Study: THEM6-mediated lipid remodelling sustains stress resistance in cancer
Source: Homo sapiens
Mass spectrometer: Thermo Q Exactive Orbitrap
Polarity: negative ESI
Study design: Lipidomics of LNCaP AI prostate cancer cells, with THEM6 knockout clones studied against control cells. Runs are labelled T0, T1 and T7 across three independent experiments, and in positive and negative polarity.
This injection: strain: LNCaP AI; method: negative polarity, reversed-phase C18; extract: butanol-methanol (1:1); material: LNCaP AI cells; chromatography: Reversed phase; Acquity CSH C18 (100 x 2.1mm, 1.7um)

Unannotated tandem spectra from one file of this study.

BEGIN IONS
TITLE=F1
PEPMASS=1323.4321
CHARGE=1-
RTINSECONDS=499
103.9546 37
170.0178 42
250.8959 46
283.2643 91
305.2494 84
581.3141 63
887.5705 999
921.9107 46
1319.0594 47
END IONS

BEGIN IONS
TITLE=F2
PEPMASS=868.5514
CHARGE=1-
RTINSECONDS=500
78.9588 245
96.9697 999
284.2271 60
404.8464 50
535.2625 51
705.3287 60
END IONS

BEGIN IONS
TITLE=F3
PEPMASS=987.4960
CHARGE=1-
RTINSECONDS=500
96.9601 270
179.8929 124
241.0123 262
283.2636 348
284.2677 211
305.2477 269
306.2540 193
888.5781 129
889.5771 999
987.4976 330
END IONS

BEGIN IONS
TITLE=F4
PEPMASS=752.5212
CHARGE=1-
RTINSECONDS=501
78.9589 47
263.2974 52
281.2494 517
282.8967 53
291.2339 999
305.2495 112
353.9489 53
536.7673 59
562.8868 66
679.7599 72
END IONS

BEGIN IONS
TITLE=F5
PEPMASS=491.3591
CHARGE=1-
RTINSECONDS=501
87.9070 70
96.9970 71
174.2142 87
189.7853 79
266.7869 77
408.8321 98
473.1880 999
END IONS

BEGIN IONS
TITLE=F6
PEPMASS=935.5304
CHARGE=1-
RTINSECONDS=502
96.9599 290
150.0089 52
241.0113 238
255.2329 236
283.2645 357
381.6594 60
581.3079 94
674.6143 74
837.5558 999
END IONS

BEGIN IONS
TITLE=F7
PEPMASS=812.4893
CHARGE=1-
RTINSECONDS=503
78.9588 176
152.9958 261
253.2176 387
255.2327 393
279.2329 999
281.2487 221
283.2646 511
303.2326 265
714.5089 347
725.5150 172
END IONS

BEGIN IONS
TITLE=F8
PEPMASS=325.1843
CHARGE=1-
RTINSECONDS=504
91.3175 15
183.0128 10
325.1847 999
END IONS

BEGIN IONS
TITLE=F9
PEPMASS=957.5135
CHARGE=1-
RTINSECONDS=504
97.9372 82
204.8889 84
241.0123 319
255.2334 120
280.0250 88
283.2644 340
305.7848 90
363.0275 91
605.9307 107
837.5560 999
END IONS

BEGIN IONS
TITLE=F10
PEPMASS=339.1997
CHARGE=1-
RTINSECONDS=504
126.9566 23
183.0119 27
209.2325 25
271.9443 22
339.2002 999
END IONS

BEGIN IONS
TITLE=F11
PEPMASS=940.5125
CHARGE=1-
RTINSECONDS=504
78.9588 366
96.9695 999
176.9362 121
194.9463 144
303.2328 85
433.4220 58
537.8426 69
540.9811 66
END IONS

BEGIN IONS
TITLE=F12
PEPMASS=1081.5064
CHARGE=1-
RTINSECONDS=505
216.9288 28
223.0006 22
241.0119 148
281.2490 145
283.2643 126
556.5063 26
581.3013 36
721.5491 24
863.5697 999
1046.7368 30
END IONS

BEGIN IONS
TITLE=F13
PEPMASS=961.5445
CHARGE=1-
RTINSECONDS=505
96.9602 290
241.0114 249
281.2482 378
283.2636 322
419.2565 162
581.3103 143
819.3642 50
863.5687 999
864.5829 48
891.4049 49
END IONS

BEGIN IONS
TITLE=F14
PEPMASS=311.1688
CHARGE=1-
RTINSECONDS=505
150.9325 5
183.0123 32
196.0605 7
207.1275 6
311.1690 999
END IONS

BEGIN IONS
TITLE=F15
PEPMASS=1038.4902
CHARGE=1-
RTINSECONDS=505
78.9586 222
96.9695 999
191.8832 120
303.2332 537
441.3623 142
524.6150 143
546.7417 164
781.2338 171
END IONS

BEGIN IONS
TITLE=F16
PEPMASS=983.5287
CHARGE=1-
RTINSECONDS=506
152.9958 139
223.0024 45
241.0122 283
281.2486 311
283.2641 349
419.2569 83
581.3095 76
660.2968 56
863.5685 999
864.5789 50
END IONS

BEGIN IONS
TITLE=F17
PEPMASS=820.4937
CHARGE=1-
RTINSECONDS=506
78.9588 21
140.0116 23
196.0383 26
259.2421 34
303.2333 999
304.2368 26
418.2757 27
436.2834 171
722.5154 292
END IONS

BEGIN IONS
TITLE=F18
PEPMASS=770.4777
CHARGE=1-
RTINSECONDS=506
78.9586 25
96.9699 21
227.2022 141
253.2176 999
254.2206 21
281.2495 139
436.2847 72
629.9813 21
672.4996 249
END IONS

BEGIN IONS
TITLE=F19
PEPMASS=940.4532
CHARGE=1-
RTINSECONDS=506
78.9588 117
96.9695 625
198.9180 69
303.2329 999
336.8478 60
436.2821 120
537.2386 62
722.5146 500
813.1570 60
842.4786 266
END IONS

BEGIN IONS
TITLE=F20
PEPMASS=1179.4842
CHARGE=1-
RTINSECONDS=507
241.0110 47
281.2492 75
283.2652 56
562.0488 44
733.2128 49
863.5699 999
1003.5018 49
END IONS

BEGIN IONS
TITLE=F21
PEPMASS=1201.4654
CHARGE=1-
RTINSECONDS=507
217.1570 47
241.0118 110
281.2489 65
283.2642 117
419.2537 52
500.2401 51
863.5716 999
892.7141 64
END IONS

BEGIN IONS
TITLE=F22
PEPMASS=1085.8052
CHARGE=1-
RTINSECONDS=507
78.9586 71
152.9961 52
174.0941 65
214.0494 66
281.2486 507
283.2645 563
301.7730 57
463.2480 612
676.8669 62
1085.8051 999
END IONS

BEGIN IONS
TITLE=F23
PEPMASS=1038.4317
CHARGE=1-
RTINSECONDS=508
96.9697 500
198.9180 480
216.9285 470
303.2338 999
436.2859 130
481.7774 96
540.7396 111
630.0503 98
722.5139 618
842.4683 602
END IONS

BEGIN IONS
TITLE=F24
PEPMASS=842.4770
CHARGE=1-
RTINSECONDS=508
78.9586 176
96.9696 786
220.0478 77
281.2487 140
293.2502 70
303.2335 999
420.8301 71
679.5493 76
722.5160 286
782.5714 87
END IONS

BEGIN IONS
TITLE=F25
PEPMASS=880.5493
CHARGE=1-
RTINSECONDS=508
72.9650 23
78.9588 282
96.9696 999
197.7852 22
305.2496 41
446.5353 20
452.0465 25
730.8440 25
END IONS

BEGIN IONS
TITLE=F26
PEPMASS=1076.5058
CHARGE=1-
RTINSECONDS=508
78.9588 354
93.0738 39
96.9696 999
110.1517 42
176.9360 210
194.9469 263
265.2477 41
386.1040 51
772.6708 41
880.5434 153
END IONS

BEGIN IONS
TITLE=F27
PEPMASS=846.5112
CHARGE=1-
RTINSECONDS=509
96.9692 35
285.2593 107
303.2329 411
305.2489 49
329.2489 999
418.2686 37
436.2842 208
462.2975 52
748.5313 447
749.5390 51
END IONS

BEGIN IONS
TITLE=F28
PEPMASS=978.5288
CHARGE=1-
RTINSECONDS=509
78.9587 259
91.0984 23
96.9696 999
176.9361 176
194.9468 84
305.2482 36
540.2152 21
909.0404 22
END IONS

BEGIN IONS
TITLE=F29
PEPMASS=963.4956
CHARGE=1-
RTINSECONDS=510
96.9598 109
241.0128 104
281.2502 249
283.2642 424
284.2683 90
596.9980 93
784.4346 101
864.5762 107
865.5749 999
963.4977 290
END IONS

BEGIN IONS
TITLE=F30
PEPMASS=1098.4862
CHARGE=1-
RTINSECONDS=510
78.9587 313
96.9695 539
116.0294 55
165.9213 55
198.9181 620
216.9290 999
271.3032 51
END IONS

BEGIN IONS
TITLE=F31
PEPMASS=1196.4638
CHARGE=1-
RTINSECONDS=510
96.9698 369
198.9181 807
216.9282 999
314.9050 90
1167.7689 57
END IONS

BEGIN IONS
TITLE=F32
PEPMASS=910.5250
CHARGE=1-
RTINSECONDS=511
78.9586 189
96.9693 148
152.9962 691
283.2646 999
305.2501 169
419.2563 478
458.2619 130
543.4333 146
725.5163 627
812.5436 212
END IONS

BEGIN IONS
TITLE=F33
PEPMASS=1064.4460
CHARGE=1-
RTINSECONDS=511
78.9587 354
96.9694 999
176.9354 307
198.9177 377
216.9279 781
303.2342 278
329.2493 344
748.5370 738
868.4934 848
942.2670 252
END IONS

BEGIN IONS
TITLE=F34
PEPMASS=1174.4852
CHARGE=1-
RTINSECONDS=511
96.9695 999
176.9351 129
190.9983 139
194.9467 450
509.9627 156
853.8649 152
880.5571 141
1108.3827 142
END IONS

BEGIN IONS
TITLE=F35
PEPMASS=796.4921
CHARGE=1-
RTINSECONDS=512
110.8735 35
131.8609 40
170.9565 44
253.2176 999
281.2482 66
551.6669 49
698.5121 200
END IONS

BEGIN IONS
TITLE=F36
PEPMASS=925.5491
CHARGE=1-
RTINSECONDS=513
78.9588 252
96.9696 999
176.9362 92
194.9474 40
715.5809 99
827.5753 166
END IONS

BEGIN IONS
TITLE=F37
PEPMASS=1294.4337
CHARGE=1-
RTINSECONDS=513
96.9695 185
198.9182 260
216.9285 999
248.0711 141
368.2260 128
583.9666 121
869.2317 139
884.0579 129
934.2714 139
1071.5311 139
END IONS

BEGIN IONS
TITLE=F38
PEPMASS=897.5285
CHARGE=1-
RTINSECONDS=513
96.9598 103
109.1369 28
116.8380 27
152.9963 49
164.9573 29
202.7832 29
239.9675 30
283.2646 355
305.2490 999
799.5562 625
END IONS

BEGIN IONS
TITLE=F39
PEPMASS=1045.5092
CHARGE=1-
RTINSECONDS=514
72.9624 52
78.9588 311
86.9418 54
96.9695 569
198.9179 786
204.9423 74
216.9289 999
END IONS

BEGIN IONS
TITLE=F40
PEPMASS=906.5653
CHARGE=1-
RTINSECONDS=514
78.9589 295
96.9696 999
305.2479 24
END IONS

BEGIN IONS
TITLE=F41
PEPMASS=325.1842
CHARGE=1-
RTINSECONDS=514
96.8923 8
183.0115 13
313.1454 8
325.1845 999
END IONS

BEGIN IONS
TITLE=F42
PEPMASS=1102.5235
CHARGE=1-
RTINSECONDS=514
78.9588 404
96.9696 999
176.9361 216
194.9469 208
640.1435 32
862.2222 36
906.5686 185
END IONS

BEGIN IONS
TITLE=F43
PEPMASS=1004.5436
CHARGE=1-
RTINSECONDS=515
78.9587 324
96.9696 999
176.9362 107
194.9469 50
248.9423 22
407.7036 24
448.7642 24
657.7415 23
866.4478 30
END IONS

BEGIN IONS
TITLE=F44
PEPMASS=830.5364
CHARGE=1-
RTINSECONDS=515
78.9588 290
96.9696 999
255.2325 67
305.2492 89
306.2531 101
770.5790 24
END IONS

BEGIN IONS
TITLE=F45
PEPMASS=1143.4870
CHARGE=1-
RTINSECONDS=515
96.9698 384
198.9185 535
216.9287 999
314.9062 108
330.8404 77
448.5015 83
454.1004 69
530.4785 72
536.7501 79
768.5684 94
END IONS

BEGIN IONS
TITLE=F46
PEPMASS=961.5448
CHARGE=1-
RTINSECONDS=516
96.9601 250
241.0119 229
281.2499 213
283.2652 156
399.7665 136
422.8752 143
537.7521 137
863.5730 999
864.9661 147
865.1341 146
END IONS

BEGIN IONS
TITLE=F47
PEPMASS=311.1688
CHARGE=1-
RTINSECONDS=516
73.9034 5
183.0119 26
284.9101 7
309.2796 7
311.1691 999
END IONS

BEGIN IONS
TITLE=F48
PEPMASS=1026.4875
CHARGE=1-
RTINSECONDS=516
72.9535 36
78.9588 427
96.9696 999
176.9362 291
194.9464 240
198.9180 53
216.9282 35
774.0280 50
830.5317 101
940.2978 33
END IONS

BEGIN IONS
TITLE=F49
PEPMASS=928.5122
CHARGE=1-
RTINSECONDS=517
78.9587 254
96.9696 999
176.9363 148
194.9469 142
631.6262 21
891.5153 23
END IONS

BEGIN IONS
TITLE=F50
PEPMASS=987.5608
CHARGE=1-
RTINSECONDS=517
78.9588 61
96.9601 317
96.9697 49
152.9970 50
241.0121 339
283.2646 355
307.2649 370
419.2591 62
581.3130 142
889.5850 999
END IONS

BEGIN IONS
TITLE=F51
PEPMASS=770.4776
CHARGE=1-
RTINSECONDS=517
253.2175 999
254.2207 23
418.2751 20
436.2848 97
672.4985 186
END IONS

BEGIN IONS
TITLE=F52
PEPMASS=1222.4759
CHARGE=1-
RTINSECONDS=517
96.9692 492
138.8534 129
194.9478 115
198.9179 595
216.9285 999
321.9028 112
447.8092 138
494.7480 125
541.2943 142
638.3956 119
END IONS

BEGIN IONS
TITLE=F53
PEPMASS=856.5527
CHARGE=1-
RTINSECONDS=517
78.9587 289
96.9696 999
281.2489 49
282.2529 30
305.2502 85
306.2523 71
307.2554 27
END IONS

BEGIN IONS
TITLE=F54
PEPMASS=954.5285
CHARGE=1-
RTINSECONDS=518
78.9588 233
96.9696 999
176.9364 214
194.9465 112
856.5449 24
END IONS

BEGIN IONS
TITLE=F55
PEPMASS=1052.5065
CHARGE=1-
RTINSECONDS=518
78.9587 335
96.9696 999
176.9361 253
194.9469 229
856.5517 136
END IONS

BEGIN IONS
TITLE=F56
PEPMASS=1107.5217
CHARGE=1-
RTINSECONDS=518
84.9123 48
241.0113 91
271.0126 63
283.2639 103
307.2644 114
331.2214 59
593.3927 71
706.3820 68
889.5864 999
1084.4622 66
END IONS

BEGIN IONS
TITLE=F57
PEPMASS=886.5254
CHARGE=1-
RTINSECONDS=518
78.9587 236
152.9958 524
281.2486 350
283.2643 999
417.2403 73
419.2061 25
419.2575 360
437.2677 172
701.5146 559
788.5485 213
END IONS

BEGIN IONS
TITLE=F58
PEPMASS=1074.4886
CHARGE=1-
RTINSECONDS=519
78.9587 247
96.9696 478
176.9365 49
194.9470 23
198.9182 697
216.9286 999
314.9056 47
366.6888 22
473.0255 21
520.3795 21
END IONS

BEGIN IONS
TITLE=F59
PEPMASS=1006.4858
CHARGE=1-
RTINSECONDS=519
78.9587 172
96.9694 166
152.9958 466
281.2484 465
283.2641 857
419.2567 751
540.5483 132
701.5165 601
788.5511 591
810.5290 999
END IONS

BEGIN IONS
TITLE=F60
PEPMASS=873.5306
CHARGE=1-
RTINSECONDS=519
96.9602 55
112.9858 126
152.9960 102
171.0064 21
281.2490 999
282.2539 22
283.2648 339
309.2802 68
775.5528 535
END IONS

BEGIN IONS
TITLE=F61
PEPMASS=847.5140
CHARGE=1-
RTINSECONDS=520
96.9602 59
147.0453 59
152.9955 58
238.2633 57
255.2333 528
283.2646 999
458.4667 62
691.7115 56
749.5356 564
787.4901 55
END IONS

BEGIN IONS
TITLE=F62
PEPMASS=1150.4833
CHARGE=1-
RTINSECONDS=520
96.9697 999
166.9704 74
176.9359 322
194.9465 441
856.5466 374
END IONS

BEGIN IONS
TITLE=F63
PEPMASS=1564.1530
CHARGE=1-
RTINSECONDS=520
255.2333 422
281.2488 999
480.3078 52
744.5574 994
745.5636 22
END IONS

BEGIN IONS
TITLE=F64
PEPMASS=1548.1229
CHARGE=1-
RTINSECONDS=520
152.9957 313
281.2488 262
283.2647 999
284.2675 223
419.2567 385
437.2682 170
701.5140 659
702.5220 445
788.5433 320
789.5502 291
END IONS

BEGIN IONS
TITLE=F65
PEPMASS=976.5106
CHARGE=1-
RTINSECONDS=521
78.9588 456
96.0374 46
96.9696 843
198.9183 999
216.9293 761
317.9104 58
843.1804 46
END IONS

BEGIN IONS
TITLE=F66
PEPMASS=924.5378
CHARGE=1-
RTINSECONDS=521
78.9589 171
96.9697 999
107.9570 26
162.1006 22
164.9572 639
169.9783 22
331.1215 28
652.9814 29
664.4642 33
876.4994 25
END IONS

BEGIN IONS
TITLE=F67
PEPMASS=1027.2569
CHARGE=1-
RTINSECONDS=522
91.0222 510
149.0095 291
165.0408 999
166.0420 66
223.0280 583
224.0302 77
225.0262 97
239.0594 73
350.2667 65
566.9891 53
END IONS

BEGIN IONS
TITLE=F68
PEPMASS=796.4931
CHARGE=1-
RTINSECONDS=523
78.9588 49
125.0551 43
253.2174 934
255.2326 70
279.2332 999
281.2487 364
436.2853 53
436.6673 49
462.2989 99
698.5176 264
END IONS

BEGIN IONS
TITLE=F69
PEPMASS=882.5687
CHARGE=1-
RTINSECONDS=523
78.9588 300
96.9696 999
281.2485 42
END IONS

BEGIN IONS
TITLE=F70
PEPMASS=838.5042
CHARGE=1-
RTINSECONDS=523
140.0119 31
152.9965 22
196.0397 25
255.2338 333
283.2642 29
305.2490 999
452.2787 45
466.8497 21
740.5239 281
END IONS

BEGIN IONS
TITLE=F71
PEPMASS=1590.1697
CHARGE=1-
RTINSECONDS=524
255.2339 152
281.2490 999
282.2525 253
727.5416 29
744.5581 251
745.5613 229
770.5735 253
771.5784 240
1566.9346 28
END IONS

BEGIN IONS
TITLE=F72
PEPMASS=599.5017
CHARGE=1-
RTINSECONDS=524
61.9878 999
END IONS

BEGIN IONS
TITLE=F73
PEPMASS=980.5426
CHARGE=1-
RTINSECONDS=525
78.9588 241
96.9696 999
176.9359 222
194.9472 105
281.2492 21
882.5670 24
END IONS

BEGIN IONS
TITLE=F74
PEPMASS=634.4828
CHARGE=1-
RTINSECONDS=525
78.9587 243
96.9603 331
96.9696 999
227.1764 21
END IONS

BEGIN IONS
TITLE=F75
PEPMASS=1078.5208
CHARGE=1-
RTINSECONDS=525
78.9587 252
96.9696 999
176.9360 234
194.9469 224
715.8697 22
882.5615 166
END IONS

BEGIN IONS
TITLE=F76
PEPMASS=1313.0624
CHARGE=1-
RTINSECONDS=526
112.0261 195
121.1352 180
167.8662 206
188.0264 206
196.2102 206
281.2479 269
283.2640 401
544.1383 255
775.5538 999
END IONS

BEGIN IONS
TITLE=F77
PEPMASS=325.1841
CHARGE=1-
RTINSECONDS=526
55.1198 11
71.0404 11
81.3382 12
91.3247 23
111.3186 14
126.3274 13
129.7046 14
183.0132 23
278.4972 13
325.1849 999
END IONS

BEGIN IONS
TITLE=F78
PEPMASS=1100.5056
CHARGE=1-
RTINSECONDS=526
78.9586 213
96.9695 462
97.9044 43
176.9357 73
198.9180 663
216.9285 999
653.8349 46
END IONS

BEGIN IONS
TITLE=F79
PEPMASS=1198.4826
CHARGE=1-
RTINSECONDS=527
96.9698 279
198.9179 520
216.9287 999
314.9057 50
392.3401 40
410.2635 37
499.4391 48
514.2523 38
527.1917 35
756.5518 42
END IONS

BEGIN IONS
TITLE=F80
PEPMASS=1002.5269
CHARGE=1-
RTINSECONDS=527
78.9586 467
96.9695 822
141.8615 50
148.0477 45
174.0807 48
198.9177 999
216.9287 648
END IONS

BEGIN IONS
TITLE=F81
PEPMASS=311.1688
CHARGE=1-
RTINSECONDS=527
67.0721 12
162.9852 13
183.0120 24
200.2408 14
311.1689 999
END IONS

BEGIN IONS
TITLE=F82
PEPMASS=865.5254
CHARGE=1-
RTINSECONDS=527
140.0115 36
281.2490 497
282.2521 256
283.2644 28
305.2490 999
306.2525 698
478.2919 31
479.3046 28
767.5483 405
826.5573 30
END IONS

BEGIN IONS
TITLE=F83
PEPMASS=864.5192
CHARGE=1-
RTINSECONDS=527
78.9587 35
140.0117 39
152.9964 27
281.2487 393
282.2520 27
283.2640 27
305.2487 999
306.2512 27
478.2913 44
766.5432 224
END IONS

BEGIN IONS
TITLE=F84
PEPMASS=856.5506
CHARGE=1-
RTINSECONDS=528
78.9588 298
96.9696 999
281.2487 27
END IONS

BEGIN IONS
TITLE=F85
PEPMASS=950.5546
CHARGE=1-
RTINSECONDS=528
78.9587 242
96.9696 999
145.9752 34
153.0925 43
164.9573 620
238.2993 44
320.1018 39
331.6501 37
647.1161 39
END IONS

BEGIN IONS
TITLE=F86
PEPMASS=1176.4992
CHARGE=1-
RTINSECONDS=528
96.9697 999
116.9849 91
176.9366 117
194.9469 392
255.8648 75
356.3729 92
373.8296 83
540.5209 100
882.5667 483
908.0296 90
END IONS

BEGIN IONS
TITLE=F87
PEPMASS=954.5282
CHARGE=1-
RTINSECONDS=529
78.9588 279
96.9696 999
176.9361 181
194.9465 134
286.1113 20
605.6387 21
690.9876 22
END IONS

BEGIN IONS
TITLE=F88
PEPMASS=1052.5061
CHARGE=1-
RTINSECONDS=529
72.9605 31
78.9588 358
96.9696 999
141.0072 36
176.9358 236
194.9469 166
373.4508 38
856.5504 58
913.8863 37
END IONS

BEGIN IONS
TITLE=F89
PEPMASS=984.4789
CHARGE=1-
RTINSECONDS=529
78.9585 85
96.9694 280
216.9295 75
281.2488 287
305.2491 999
332.7253 66
478.2924 85
766.5444 443
767.5493 77
886.5038 227
END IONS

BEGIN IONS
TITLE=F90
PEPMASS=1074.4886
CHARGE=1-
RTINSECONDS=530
78.9586 247
96.9696 452
176.9365 80
198.9175 589
202.1639 75
216.9287 999
319.2747 68
540.9915 78
543.3102 82
676.6491 81
END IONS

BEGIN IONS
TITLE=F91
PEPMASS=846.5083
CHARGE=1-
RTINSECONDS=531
107.9586 65
285.2598 91
301.2199 95
329.2487 999
436.2878 89
549.2756 85
748.5245 533
825.4969 84
END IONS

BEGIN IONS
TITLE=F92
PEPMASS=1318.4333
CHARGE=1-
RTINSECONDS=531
198.9178 158
201.9220 112
216.9288 218
250.9789 102
300.8661 999
318.8768 980
336.8876 756
498.1891 99
751.4788 129
END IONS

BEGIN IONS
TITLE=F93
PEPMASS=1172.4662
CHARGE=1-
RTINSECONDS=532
91.1074 45
96.9695 447
164.2122 46
198.9182 592
210.0307 45
216.9288 999
314.9055 181
427.9794 46
615.9611 47
764.2176 47
END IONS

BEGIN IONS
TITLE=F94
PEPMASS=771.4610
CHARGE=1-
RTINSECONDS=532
78.9587 306
96.9601 93
152.9961 562
255.2331 999
281.2491 830
282.2517 160
391.2254 404
409.2364 65
417.2430 200
673.4833 435
END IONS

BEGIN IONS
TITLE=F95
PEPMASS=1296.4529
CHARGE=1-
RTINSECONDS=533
96.9695 189
198.9182 586
216.9283 999
231.8973 82
314.9059 174
380.4026 89
1079.7231 94
END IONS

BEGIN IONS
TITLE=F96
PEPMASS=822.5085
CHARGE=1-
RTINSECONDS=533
78.9588 27
96.9698 47
279.2329 164
305.2489 999
306.2513 20
405.2779 20
418.2748 56
436.2834 84
724.5294 251
END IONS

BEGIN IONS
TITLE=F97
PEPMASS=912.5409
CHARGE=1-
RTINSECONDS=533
78.9587 355
96.9695 136
152.9962 581
281.2491 356
283.2649 999
307.2647 306
419.2574 453
437.2649 146
727.5319 881
814.5627 276
END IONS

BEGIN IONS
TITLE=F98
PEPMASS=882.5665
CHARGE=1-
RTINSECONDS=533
78.9587 279
96.9697 999
281.2488 38
END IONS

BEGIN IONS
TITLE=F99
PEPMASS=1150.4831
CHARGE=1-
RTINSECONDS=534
96.9696 999
161.1393 145
176.9362 296
194.9463 716
235.2153 162
677.8683 179
760.9580 198
856.5530 585
END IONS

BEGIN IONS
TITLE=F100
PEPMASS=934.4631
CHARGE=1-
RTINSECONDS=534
78.9587 154
96.9697 278
198.9182 179
216.9284 63
255.2333 559
281.2488 999
283.2638 50
387.6527 39
716.5261 472
836.4840 262
END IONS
